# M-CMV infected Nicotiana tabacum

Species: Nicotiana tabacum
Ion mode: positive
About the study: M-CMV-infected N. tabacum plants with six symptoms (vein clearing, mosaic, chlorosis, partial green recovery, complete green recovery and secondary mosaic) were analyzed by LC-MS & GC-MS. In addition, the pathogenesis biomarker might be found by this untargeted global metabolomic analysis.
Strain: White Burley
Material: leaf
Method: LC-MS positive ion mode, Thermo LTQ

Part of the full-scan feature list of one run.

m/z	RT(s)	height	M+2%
388.2	323	3.8e4	-
567.5	323	3.6e4	-
625.5	323	3.6e4	-
353.3	323	3.6e4	-
615.2	323	3.5e4	-
637.7	323	3.3e4	-
270.3	323	2.8e4	-
352.3	323	2.8e4	-
534.2	323	2.7e4	-
385.4	323	2.4e4	-
646.7	323	2.3e4	-
965.8	323	6.0e4	-
943.7	323	2.7e4	-
767.2	324	7.2e4	-
395.4	324	3.6e4	-
613.7	324	2.1e4	-
622.8	324	9.9e4	-
312.3	324	9.0e4	-
623.7	324	7.3e4	-
712.2	324	6.4e4	-
419.4	324	4.6e4	-
506.3	324	3.6e4	-
652.5	324	2.7e4	-
833.8	324	2.4e4	-
632.5	325	8.7e4	-
961.5	325	7.4e4	-
403.1	325	6.7e4	-
960.5	325	5.6e4	-
541.7	325	5.6e4	-
904.5	325	5.1e4	-
878.7	325	5.0e4	-
730.6	325	5.0e4	-
624.6	325	4.9e4	-
853.8	325	4.7e4	-
791.7	325	4.7e4	-
233.3	325	4.6e4	-
935.4	325	4.5e4	-
903.5	325	4.5e4	-
425.6	325	4.4e4	-
245.3	325	3.5e4	-
641.7	325	3.5e4	-
676.7	325	3.4e4	-
542.6	325	3.4e4	-
925.8	325	3.4e4	-
957.8	325	3.0e4	-
651.6	325	2.9e4	-
959.7	325	2.8e4	-
626.0	325	2.5e4	-
655.2	325	2.2e4	-
783.2	325	2.1e4	-
880.5	325	1.1e5	-
693.7	325	8.1e4	-
904.0	325	7.6e4	-
231.3	325	5.8e4	-
702.7	325	4.3e4	-
602.5	325	3.6e4	-
642.5	325	3.3e4	-
189.2	325	3.2e4	-
878.4	325	3.0e4	-
591.7	325	2.8e4	-
929.9	325	2.7e4	-
911.6	325	2.3e4	-
845.7	325	9.8e4	-
767.5	325	6.8e4	-
627.6	325	6.4e4	-
397.2	325	5.6e4	-
601.6	325	4.6e4	-
610.5	325	2.6e4	-
540.5	326	6.0e4	-
334.4	326	4.8e4	-
356.3	326	3.7e4	-
396.5	326	3.6e4	-
664.6	326	3.4e4	-
952.5	326	3.1e4	-
663.5	326	3.1e4	-
890.6	326	3.1e4	-
860.0	326	3.0e4	-
436.2	326	2.9e4	-
696.7	326	2.6e4	-
591.2	326	2.6e4	-
708.6	326	2.5e4	-
292.3	326	2.5e4	-
594.6	326	2.4e4	-
675.5	326	2.4e4	-
595.6	326	2.3e4	-
620.4	326	2.3e4	-
447.4	326	2.3e4	-
842.8	326	2.3e4	-
843.8	326	8.5e4	-
300.2	326	5.7e4	-
409.2	326	5.7e4	-
815.6	326	4.8e4	-
876.7	326	4.4e4	-
940.9	326	4.4e4	-
751.7	326	3.7e4	-
476.4	326	3.2e4	-
663.8	326	2.5e4	-
619.9	326	2.2e4	-
860.7	327	1.1e5	-
931.8	327	7.5e4	-
819.8	327	7.1e4	26
767.8	327	4.2e4	-
838.2	327	3.7e4	-
400.2	327	3.1e4	-
762.6	327	2.4e4	-
936.5	327	2.3e4	-
902.4	327	8.3e4	-
883.8	327	4.3e4	-
992.8	327	3.6e4	-
797.7	327	3.1e4	-
835.8	327	3.0e4	-
924.7	327	2.1e4	-
319.4	327	1.1e5	-
320.4	327	7.2e4	-
765.7	327	6.9e4	-
989.7	327	3.8e4	-
348.3	327	3.6e4	-
841.9	327	3.0e4	-
353.4	327	2.9e4	-
941.9	327	2.3e4	-
258.3	327	2.3e4	-
719.7	328	9.6e4	-
863.8	328	6.9e4	-
901.9	328	4.8e4	-
839.9	328	2.8e4	-
783.8	328	2.7e4	-
768.8	328	2.2e4	-
927.6	328	2.0e4	-
367.3	328	8.1e4	-
712.3	328	6.0e4	-
605.3	328	4.3e4	-
804.8	328	4.1e4	-
349.4	328	2.9e4	-
219.3	328	2.6e4	-
299.3	329	6.4e4	-
390.2	329	3.7e4	-
622.4	329	2.5e4	-
628.3	329	9.5e4	-
633.2	329	7.3e4	-
233.3	329	7.0e4	-
626.2	329	6.9e4	-
627.2	329	6.8e4	-
558.7	329	6.8e4	-
625.0	329	6.6e4	-
575.6	329	6.4e4	-
231.3	329	6.3e4	-
579.3	329	5.6e4	-
397.3	329	5.3e4	-
215.3	329	4.0e4	-
697.4	329	3.6e4	-
179.2	329	3.2e4	-
602.5	329	3.1e4	-
607.1	329	3.0e4	-
541.6	329	2.9e4	-
245.3	329	2.5e4	-
624.1	329	2.4e4	-
600.5	329	3.3e4	-
788.0	329	3.0e4	-
649.9	329	2.6e4	-
508.4	329	2.5e4	-
611.4	329	2.4e4	-
232.4	329	2.3e4	-
690.5	329	2.2e4	-
975.9	329	2.1e4	-
440.5	329	2.1e4	-
916.2	330	2.1e4	-
862.8	330	4.9e4	-
309.4	330	4.5e4	-
824.5	330	4.1e4	-
619.4	330	4.1e4	-
293.4	330	3.3e4	-
867.3	330	3.3e4	-
422.4	330	2.4e4	-
761.7	330	2.2e4	-
333.3	330	2.1e4	-
426.2	331	1.2e5	-
827.7	331	9.7e4	-
318.3	331	6.7e4	-
819.7	331	4.4e4	-
813.8	331	4.4e4	-
392.5	331	3.9e4	-
500.5	331	3.7e4	-
586.5	331	2.6e4	-
709.9	331	2.6e4	-
921.7	331	2.5e4	-
659.5	331	9.4e4	-
478.4	331	7.4e4	-
966.0	331	5.4e4	-
384.4	331	3.8e4	-
362.3	331	2.7e4	-
900.0	331	2.5e4	-
739.7	331	2.5e4	-
707.7	331	2.3e4	-
555.9	331	2.2e4	-
554.9	331	2.2e4	-
972.3	331	2.1e4	-
546.5	332	7.7e4	-
841.9	332	6.4e4	-
601.4	332	6.1e4	-
590.6	332	5.9e4	-
428.3	332	5.1e4	-
639.7	332	3.2e4	-
767.8	332	2.9e4	-
683.8	332	2.5e4	-
200.5	332	2.4e4	-
751.8	332	2.3e4	-
171.3	332	2.3e4	-
727.9	332	2.3e4	-
978.1	332	2.1e4	-
677.7	332	9.6e4	-
502.5	332	7.7e4	-
326.3	332	7.1e4	-
718.4	332	6.2e4	-
763.8	332	6.1e4	-
691.7	332	5.8e4	-
369.6	332	5.8e4	-
507.6	332	4.1e4	-
679.7	332	3.9e4	-
616.2	332	2.8e4	-
551.7	332	2.4e4	-
95.5	332	1.1e5	-
419.6	332	1.1e5	-
842.4	332	8.1e4	-
228.4	332	7.6e4	-
463.6	332	5.8e4	-
881.0	332	5.2e4	-
674.4	332	2.7e4	-
613.7	332	2.5e4	-
779.7	333	9.9e4	-
780.7	333	9.1e4	-
336.4	333	5.2e4	-
817.7	333	4.8e4	-
964.9	333	4.2e4	-
600.6	333	4.1e4	-
804.8	333	4.0e4	-
958.5	333	3.2e4	-
782.8	333	3.0e4	-
816.8	333	2.8e4	-
685.7	333	2.8e4	-
565.4	333	2.3e4	-
188.2	333	6.2e4	-
423.5	333	3.7e4	-
585.5	333	3.3e4	-
438.3	333	3.0e4	-
773.9	333	2.8e4	-
980.1	333	2.2e4	-
539.6	334	7.1e4	-
703.7	334	5.9e4	-
288.2	334	5.8e4	-
534.3	334	5.8e4	-
698.2	334	4.6e4	-
374.5	334	4.1e4	-
296.1	334	2.9e4	-
105.1	334	2.7e4	-
759.6	334	1.1e5	-
963.8	334	7.4e4	-
299.3	334	5.5e4	-
315.5	334	5.1e4	-
736.8	334	3.6e4	-
448.4	334	3.3e4	-
809.9	334	3.0e4	-
338.3	334	2.9e4	-
429.4	334	2.6e4	-
823.8	334	2.4e4	-
164.3	334	2.2e4	-
453.6	334	2.1e4	-
421.6	334	2.1e4	-
832.8	334	9.8e4	-
810.6	334	5.7e4	-
905.9	334	5.2e4	-
762.1	334	3.1e4	-
959.5	334	3.0e4	-
567.0	334	2.2e4	-
783.7	334	2.2e4	-
898.8	334	2.0e4	-
307.4	335	8.9e4	-
747.7	335	8.2e4	20
627.0	335	5.9e4	-
719.8	335	5.4e4	-
885.0	335	3.9e4	-
477.5	335	3.5e4	-
858.5	335	3.0e4	-
925.9	335	2.2e4	-
803.8	335	4.8e4	-
742.3	335	4.0e4	-
477.7	335	2.5e4	-
923.7	335	2.4e4	-
854.7	336	9.6e4	-
880.0	336	9.5e4	-
760.2	336	7.1e4	-
635.1	336	6.4e4	-
876.7	336	5.0e4	-
928.5	336	2.8e4	-
920.7	336	2.6e4	-
714.5	336	2.4e4	-
272.3	336	1.1e5	-
758.2	336	8.8e4	-
255.3	336	5.5e4	-
390.5	336	3.9e4	-
600.4	336	2.8e4	-
427.2	336	2.2e4	-
522.6	337	1.1e5	-
337.3	337	8.9e4	-
845.8	337	8.7e4	-
903.9	337	7.0e4	-
905.5	337	6.5e4	-
821.9	337	5.3e4	-
910.8	337	4.6e4	-
729.7	337	4.6e4	-
431.6	337	4.5e4	-
859.7	337	4.4e4	-
789.9	337	4.2e4	-
981.9	337	3.0e4	-
433.6	337	2.5e4	-
611.8	337	2.4e4	-
209.3	337	2.4e4	-
665.8	337	2.4e4	-
976.7	337	2.3e4	-
631.6	337	2.1e4	-
887.7	337	1.2e5	-
715.7	337	1.1e5	-
799.7	337	1.0e5	-
766.4	337	8.9e4	20
159.0	337	8.9e4	-
987.8	337	7.7e4	-
122.2	337	7.3e4	-
628.0	337	7.2e4	-
907.7	337	7.1e4	-
863.8	337	7.1e4	-
313.3	337	7.0e4	-
308.2	337	7.0e4	-
711.7	337	6.8e4	-
908.8	337	6.7e4	-
849.9	337	6.7e4	-
725.7	337	6.5e4	-
712.5	337	6.4e4	-
825.7	337	6.1e4	-
827.8	337	5.9e4	-
733.7	337	5.8e4	-
947.6	337	5.7e4	-
865.8	337	5.7e4	-
343.4	337	5.6e4	-
853.9	337	5.5e4	-
781.8	337	5.4e4	-
794.4	337	5.3e4	-
787.8	337	5.2e4	-
797.6	337	5.1e4	-
334.9	337	5.1e4	-
795.5	337	5.1e4	-
906.2	337	5.0e4	-
911.8	337	5.0e4	-
798.6	337	4.9e4	-
443.5	337	4.7e4	-
413.4	337	4.7e4	-
732.7	337	4.7e4	-
790.9	337	4.7e4	-
314.3	337	4.3e4	-
820.8	337	4.3e4	-
919.9	337	4.3e4	-
754.5	337	4.3e4	-
818.7	337	4.2e4	-
395.4	337	4.2e4	-
867.8	337	4.2e4	-
542.6	337	4.0e4	-
684.7	337	3.9e4	-
901.6	337	3.9e4	-
878.4	337	3.9e4	-
812.7	337	3.9e4	-
780.1	337	3.8e4	-
838.6	337	3.8e4	-
583.6	337	3.8e4	-
842.9	337	3.8e4	-
709.8	337	3.8e4	-
706.9	337	3.6e4	-
389.4	337	3.6e4	-
475.5	337	3.6e4	-
601.8	337	3.5e4	-
746.9	337	3.5e4	-
892.5	337	3.4e4	-
814.8	337	3.4e4	-
441.4	337	3.4e4	-
565.6	337	3.3e4	-
775.8	337	3.3e4	-
563.6	337	3.3e4	-
982.6	337	3.3e4	-
857.7	337	3.3e4	-
469.6	337	3.2e4	-
921.7	337	3.2e4	-
710.7	337	3.2e4	-
512.5	337	3.1e4	-
686.7	337	3.0e4	-
973.6	337	3.0e4	-
344.4	337	3.0e4	-
852.9	337	2.9e4	-
368.5	337	2.8e4	-
367.4	337	2.8e4	-
491.7	337	2.8e4	-
556.6	337	2.7e4	-
442.4	337	2.5e4	-
614.5	337	2.5e4	-
